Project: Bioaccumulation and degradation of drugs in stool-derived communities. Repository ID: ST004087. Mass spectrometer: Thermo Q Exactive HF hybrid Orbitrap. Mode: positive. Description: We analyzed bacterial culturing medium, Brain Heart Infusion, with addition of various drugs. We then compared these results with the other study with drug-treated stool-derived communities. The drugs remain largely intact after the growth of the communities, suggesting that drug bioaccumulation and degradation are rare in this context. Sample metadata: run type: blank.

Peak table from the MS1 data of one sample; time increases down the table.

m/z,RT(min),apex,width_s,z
183.032,1.76,1.2e5,7,-
155.118,1.76,1.1e5,53,-
102.147,1.76,1.0e5,5,-
465.791,1.76,9.4e4,13,-
304.916,1.76,7.8e4,33,-
216.138,1.76,7.0e4,3,-
153.066,1.76,5.6e4,7,-
102.123,1.76,1.5e5,4,-
158.972,1.76,9.6e4,15,-
184.990,1.76,8.9e4,26,-
395.795,1.76,6.3e4,12,-
193.959,1.76,5.6e4,2,-
163.991,1.76,5.1e4,3,-
212.074,1.77,2.6e5,46,-
77.039,1.77,2.2e5,6,-
246.863,1.77,1.8e5,13,-
214.149,1.77,1.7e5,10,-
303.904,1.77,1.1e5,20,-
169.097,1.77,9.8e4,22,-
175.138,1.77,9.2e4,3,-
141.102,1.77,9.0e4,14,-
98.985,1.77,8.3e4,24,-
134.045,1.77,7.1e4,9,-
140.071,1.77,6.8e4,27,-
182.154,1.77,6.2e4,3,-
91.055,1.78,2.1e5,17,-
97.515,1.78,1.8e5,19,-
286.892,1.78,1.6e5,12,-
478.823,1.78,1.4e5,9,-
218.211,1.78,1.3e5,9,-
167.082,1.78,9.9e4,7,-
107.518,1.78,7.1e4,16,-
152.118,1.78,6.1e4,5,-
216.095,1.79,2.2e5,14,-
438.127,1.79,1.4e5,2,-
182.940,1.79,1.1e5,9,-
271.167,1.79,7.2e4,7,-
244.191,1.79,7.1e4,6,-
60.036,1.79,5.5e4,4,-
99.081,1.79,5.5e4,12,-
175.119,1.79,4.3e5,24,-
125.107,1.79,3.6e5,16,-
85.085,1.79,3.3e5,19,-
82.066,1.79,1.7e5,13,-
110.519,1.79,7.1e4,2,-
82.228,1.79,4.4e4,4,-
104.107,1.80,7.8e5,4,-
110.522,1.80,2.8e5,9,-
214.109,1.80,1.1e5,15,-
275.044,1.80,6.8e4,7,-
196.218,1.80,6.8e4,5,-
115.123,1.81,3.6e5,20,-
60.058,1.81,3.2e5,2,-
196.180,1.81,1.4e5,5,-
279.207,1.81,1.1e5,7,-
287.980,1.81,9.3e4,36,-
400.846,1.81,9.2e4,10,-
291.885,1.81,7.2e4,6,-
339.345,1.81,6.1e4,5,-
171.113,1.81,5.9e4,7,-
505.783,1.81,5.8e4,3,-
103.134,1.81,4.6e4,4,-
119.069,1.81,2.5e5,34,-
182.995,1.81,1.6e5,5,-
318.792,1.81,8.9e4,19,-
87.056,1.81,7.7e4,12,-
218.981,1.81,7.1e4,3,-
300.202,1.81,6.3e4,9,-
108.074,1.81,5.5e4,7,-
282.910,1.81,5.2e4,3,-
112.157,1.82,2.1e5,3,-
182.976,1.82,1.6e5,6,-
114.161,1.82,1.4e5,3,-
192.102,1.82,9.8e4,48,-
214.105,1.82,9.7e4,8,-
372.978,1.82,8.1e4,7,-
214.069,1.82,7.5e4,6,-
132.066,1.82,6.8e4,19,-
99.012,1.82,6.4e4,4,-
455.807,1.82,5.9e4,5,-
205.017,1.82,4.7e4,6,-
185.097,1.82,4.6e4,5,-
130.050,1.83,3.9e5,29,-
214.032,1.83,1.7e5,21,-
127.087,1.83,1.6e5,14,-
101.108,1.83,1.1e5,17,-
132.096,1.83,9.1e4,2,-
152.047,1.83,7.3e4,7,-
336.803,1.83,7.1e4,4,-
157.097,1.83,5.6e4,4,-
214.034,1.83,1.3e5,8,-
221.154,1.83,7.5e4,15,-
536.165,1.83,6.7e4,8,-
201.976,1.83,6.5e4,4,-
155.994,1.83,6.3e4,2,-
154.123,1.83,6.0e4,8,-
464.757,1.83,4.9e4,2,-
121.065,1.83,4.0e4,4,-
437.796,1.84,1.7e5,16,-
144.066,1.84,1.6e5,17,-
